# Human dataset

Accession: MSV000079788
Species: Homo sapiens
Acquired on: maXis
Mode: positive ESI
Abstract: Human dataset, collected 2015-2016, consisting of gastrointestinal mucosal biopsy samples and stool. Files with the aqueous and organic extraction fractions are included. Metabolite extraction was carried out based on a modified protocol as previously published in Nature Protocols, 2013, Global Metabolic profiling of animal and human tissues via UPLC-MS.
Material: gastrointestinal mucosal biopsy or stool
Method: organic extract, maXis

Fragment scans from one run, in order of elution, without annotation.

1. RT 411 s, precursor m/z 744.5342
Mz:135.115; y:6 | Mz:147.114; y:5
Mz:151.144; y:6 | Mz:184.069; y:28
Mz:185.072; y:4 | Mz:263.231; y:8
Mz:267.260; y:8 | Mz:307.279; y:4
Mz:601.498; y:4 | Mz:602.499; y:5
Mz:603.518; y:100 | Mz:604.520; y:44
Mz:605.528; y:12

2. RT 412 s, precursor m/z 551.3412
Mz:98.981; y:3 | Mz:106.046; y:3
Mz:109.097; y:3 | Mz:111.115; y:3
Mz:135.132; y:2 | Mz:155.008; y:5
Mz:173.014; y:5 | Mz:184.068; y:9
Mz:185.071; y:2 | Mz:281.999; y:3
Mz:293.280; y:2 | Mz:367.310; y:19
Mz:368.318; y:5 | Mz:380.305; y:3
Mz:381.312; y:2 | Mz:434.875; y:2
Mz:478.317; y:2 | Mz:551.340; y:100

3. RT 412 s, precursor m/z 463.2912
Mz:112.043; y:2 | Mz:127.030; y:1
Mz:142.060; y:2 | Mz:145.112; y:1
Mz:155.003; y:2 | Mz:156.071; y:3
Mz:184.074; y:2 | Mz:186.082; y:5
Mz:215.082; y:1 | Mz:227.149; y:1
Mz:294.307; y:10 | Mz:312.317; y:5
Mz:337.154; y:4 | Mz:377.183; y:4
Mz:378.183; y:2 | Mz:392.283; y:2
Mz:415.177; y:1 | Mz:463.291; y:100

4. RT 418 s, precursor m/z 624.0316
Mz:477.988; y:5 | Mz:540.004; y:12
Mz:622.028; y:100

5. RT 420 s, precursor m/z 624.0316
Mz:477.989; y:6 | Mz:540.006; y:13
Mz:558.015; y:5 | Mz:622.029; y:100

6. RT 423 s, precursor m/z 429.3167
Mz:124.017; y:9 | Mz:124.999; y:9
Mz:149.142; y:7 | Mz:153.088; y:7
Mz:163.019; y:20 | Mz:168.022; y:7
Mz:179.969; y:9 | Mz:181.025; y:7
Mz:184.071; y:16 | Mz:195.067; y:7
Mz:195.943; y:7 | Mz:269.964; y:8
Mz:280.976; y:9 | Mz:337.174; y:8
Mz:360.235; y:8 | Mz:395.847; y:8
Mz:419.260; y:11 | Mz:429.318; y:100

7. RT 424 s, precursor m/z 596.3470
Mz:97.064; y:8 | Mz:109.100; y:11
Mz:115.037; y:27 | Mz:137.128; y:7
Mz:171.061; y:8 | Mz:184.069; y:13
Mz:189.075; y:20 | Mz:251.029; y:6
Mz:267.265; y:14 | Mz:311.320; y:7
Mz:341.235; y:6 | Mz:341.300; y:27
Mz:342.300; y:12 | Mz:455.330; y:100
Mz:456.335; y:54 | Mz:457.335; y:6
Mz:478.316; y:6 | Mz:578.352; y:7

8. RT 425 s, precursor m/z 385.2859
Mz:109.103; y:6 | Mz:114.092; y:6
Mz:125.000; y:6 | Mz:149.130; y:6
Mz:150.137; y:6 | Mz:169.127; y:5
Mz:174.025; y:6 | Mz:178.081; y:6
Mz:184.078; y:6 | Mz:185.004; y:7
Mz:197.932; y:6 | Mz:288.799; y:6
Mz:341.309; y:6 | Mz:344.773; y:9
Mz:352.220; y:5 | Mz:357.215; y:5
Mz:383.202; y:6 | Mz:385.287; y:100

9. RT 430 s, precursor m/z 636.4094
Mz:124.997; y:5 | Mz:184.070; y:100
Mz:185.074; y:11 | Mz:636.411; y:12

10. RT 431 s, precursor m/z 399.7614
Mz:110.971; y:20 | Mz:115.959; y:29
Mz:117.957; y:15 | Mz:159.973; y:15
Mz:163.010; y:39 | Mz:166.059; y:26
Mz:184.075; y:15 | Mz:228.921; y:18
Mz:241.063; y:15 | Mz:267.941; y:18
Mz:285.947; y:16 | Mz:296.188; y:15
Mz:313.200; y:34 | Mz:321.207; y:47
Mz:322.212; y:26 | Mz:339.211; y:100
Mz:357.216; y:16 | Mz:357.735; y:15

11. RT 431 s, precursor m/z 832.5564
Mz:123.115; y:5 | Mz:124.999; y:5
Mz:146.981; y:10 | Mz:172.167; y:5
Mz:184.069; y:100 | Mz:185.073; y:16
Mz:269.228; y:5 | Mz:319.246; y:6
Mz:345.177; y:6 | Mz:499.490; y:5
Mz:505.711; y:6 | Mz:538.245; y:5
Mz:570.127; y:5 | Mz:603.515; y:7
Mz:649.505; y:6 | Mz:773.322; y:6
Mz:790.475; y:6 | Mz:832.555; y:11

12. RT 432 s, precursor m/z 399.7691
Mz:110.068; y:14 | Mz:117.960; y:15
Mz:124.998; y:34 | Mz:162.942; y:16
Mz:163.014; y:33 | Mz:182.995; y:12
Mz:184.075; y:45 | Mz:212.242; y:17
Mz:249.758; y:14 | Mz:295.193; y:13
Mz:312.968; y:13 | Mz:313.203; y:28
Mz:321.209; y:58 | Mz:322.207; y:19
Mz:331.217; y:19 | Mz:339.220; y:100
Mz:340.222; y:32 | Mz:357.229; y:22

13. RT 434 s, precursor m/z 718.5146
Mz:107.079; y:7 | Mz:135.110; y:13
Mz:139.105; y:10 | Mz:140.063; y:8
Mz:146.977; y:11 | Mz:165.155; y:13
Mz:184.069; y:49 | Mz:239.236; y:11
Mz:265.243; y:14 | Mz:339.278; y:14
Mz:475.329; y:8 | Mz:504.323; y:10
Mz:575.487; y:14 | Mz:576.486; y:8
Mz:577.503; y:100 | Mz:578.506; y:46
Mz:579.500; y:8 | Mz:607.174; y:8

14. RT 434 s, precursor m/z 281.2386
Mz:96.935; y:7 | Mz:109.098; y:11
Mz:111.037; y:7 | Mz:111.096; y:7
Mz:119.087; y:7 | Mz:121.021; y:15
Mz:136.115; y:7 | Mz:148.030; y:7
Mz:149.018; y:100 | Mz:150.024; y:26
Mz:152.065; y:8 | Mz:160.961; y:7
Mz:182.163; y:7 | Mz:194.948; y:7
Mz:211.129; y:8 | Mz:214.921; y:7
Mz:220.120; y:9 | Mz:234.133; y:9

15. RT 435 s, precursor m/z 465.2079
Mz:107.077; y:8 | Mz:121.098; y:8
Mz:123.066; y:9 | Mz:136.920; y:9
Mz:155.107; y:8 | Mz:184.065; y:8
Mz:224.095; y:8 | Mz:294.297; y:33
Mz:295.303; y:17 | Mz:306.965; y:9
Mz:309.103; y:11 | Mz:350.791; y:12
Mz:409.148; y:26 | Mz:421.341; y:9
Mz:430.117; y:8 | Mz:463.193; y:8
Mz:463.266; y:18 | Mz:465.207; y:100

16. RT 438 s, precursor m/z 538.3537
Mz:95.079; y:14 | Mz:104.098; y:12
Mz:113.105; y:13 | Mz:163.008; y:18
Mz:184.061; y:100 | Mz:185.069; y:16
Mz:215.045; y:12 | Mz:224.999; y:12
Mz:251.112; y:12 | Mz:299.064; y:13
Mz:313.183; y:12 | Mz:321.189; y:16
Mz:339.206; y:14 | Mz:409.296; y:12
Mz:415.079; y:11 | Mz:478.298; y:22
Mz:520.356; y:20 | Mz:538.361; y:27

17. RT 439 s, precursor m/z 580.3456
Mz:115.037; y:18 | Mz:124.078; y:11
Mz:142.082; y:14 | Mz:184.071; y:12
Mz:189.072; y:36 | Mz:190.072; y:13
Mz:294.309; y:40 | Mz:310.305; y:12
Mz:321.202; y:12 | Mz:341.297; y:12
Mz:392.287; y:18 | Mz:393.282; y:17
Mz:394.305; y:14 | Mz:395.306; y:15
Mz:439.331; y:100 | Mz:440.331; y:56
Mz:441.332; y:14 | Mz:478.309; y:16

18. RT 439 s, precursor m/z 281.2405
Mz:85.963; y:12 | Mz:95.080; y:10
Mz:105.071; y:11 | Mz:107.085; y:10
Mz:121.024; y:25 | Mz:133.095; y:11
Mz:134.108; y:11 | Mz:136.928; y:18
Mz:143.029; y:10 | Mz:149.019; y:100
Mz:170.992; y:13 | Mz:177.160; y:11
Mz:182.926; y:10 | Mz:191.177; y:14
Mz:196.056; y:11 | Mz:207.115; y:11
Mz:213.927; y:11 | Mz:249.084; y:12

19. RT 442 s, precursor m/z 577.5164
Mz:99.041; y:22 | Mz:125.133; y:11
Mz:152.906; y:11 | Mz:184.015; y:11
Mz:184.071; y:31 | Mz:199.215; y:11
Mz:215.061; y:14 | Mz:228.985; y:12
Mz:247.251; y:10 | Mz:301.141; y:22
Mz:321.239; y:13 | Mz:339.217; y:16
Mz:342.305; y:16 | Mz:343.194; y:12
Mz:439.341; y:100 | Mz:440.346; y:20
Mz:575.411; y:55 | Mz:577.517; y:23

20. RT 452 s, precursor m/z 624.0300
Mz:477.988; y:5 | Mz:540.006; y:13
Mz:622.029; y:100

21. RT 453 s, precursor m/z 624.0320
Mz:477.988; y:4 | Mz:540.005; y:13
Mz:558.017; y:5 | Mz:622.029; y:100

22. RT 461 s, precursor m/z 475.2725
Mz:120.984; y:9 | Mz:134.980; y:31
Mz:140.065; y:11 | Mz:180.137; y:9
Mz:192.020; y:10 | Mz:209.018; y:17
Mz:253.074; y:9 | Mz:267.271; y:11
Mz:339.296; y:9 | Mz:341.301; y:57
Mz:341.364; y:11 | Mz:342.302; y:10
Mz:381.294; y:9 | Mz:382.294; y:14
Mz:423.216; y:10 | Mz:443.247; y:17
Mz:457.254; y:14 | Mz:475.272; y:100

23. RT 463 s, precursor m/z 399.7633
Mz:117.961; y:37 | Mz:118.919; y:18
Mz:124.997; y:62 | Mz:163.015; y:41
Mz:181.023; y:25 | Mz:184.067; y:32
Mz:295.190; y:19 | Mz:313.199; y:41
Mz:319.185; y:19 | Mz:321.205; y:100
Mz:322.214; y:22 | Mz:331.212; y:28
Mz:339.215; y:56 | Mz:340.237; y:24
Mz:341.225; y:23 | Mz:343.201; y:23
Mz:373.949; y:19 | Mz:395.815; y:22

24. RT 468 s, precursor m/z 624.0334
Mz:477.988; y:6 | Mz:540.005; y:15
Mz:558.015; y:4 | Mz:622.028; y:100

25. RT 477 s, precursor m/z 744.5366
Mz:121.098; y:4 | Mz:123.115; y:5
Mz:149.129; y:5 | Mz:184.069; y:20
Mz:265.246; y:7 | Mz:267.259; y:6
Mz:306.271; y:4 | Mz:603.520; y:100
Mz:604.524; y:41 | Mz:605.526; y:9

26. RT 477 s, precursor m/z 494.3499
Mz:113.001; y:6 | Mz:125.001; y:6
Mz:128.105; y:6 | Mz:155.007; y:26
Mz:184.068; y:14 | Mz:231.152; y:6
Mz:255.077; y:6 | Mz:269.221; y:6
Mz:322.338; y:100 | Mz:323.341; y:26
Mz:340.350; y:30 | Mz:341.353; y:6
Mz:342.361; y:7 | Mz:361.058; y:6
Mz:385.210; y:7 | Mz:420.318; y:12
Mz:492.294; y:6 | Mz:494.353; y:16

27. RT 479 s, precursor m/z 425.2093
Mz:53.899; y:10 | Mz:124.999; y:17
Mz:133.990; y:12 | Mz:149.082; y:11
Mz:163.013; y:25 | Mz:184.069; y:12
Mz:185.009; y:17 | Mz:281.136; y:21
Mz:309.126; y:15 | Mz:327.147; y:15
Mz:336.173; y:11 | Mz:340.222; y:10
Mz:343.190; y:28 | Mz:353.211; y:11
Mz:361.203; y:18 | Mz:365.192; y:28
Mz:420.236; y:11 | Mz:425.209; y:100

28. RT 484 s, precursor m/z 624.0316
Mz:477.987; y:6 | Mz:540.005; y:12
Mz:558.015; y:5 | Mz:622.028; y:100

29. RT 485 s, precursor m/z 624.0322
Mz:477.988; y:5 | Mz:540.005; y:14
Mz:558.016; y:4 | Mz:622.028; y:100

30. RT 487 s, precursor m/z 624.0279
Mz:477.985; y:6 | Mz:540.000; y:14
Mz:558.010; y:5 | Mz:622.023; y:100
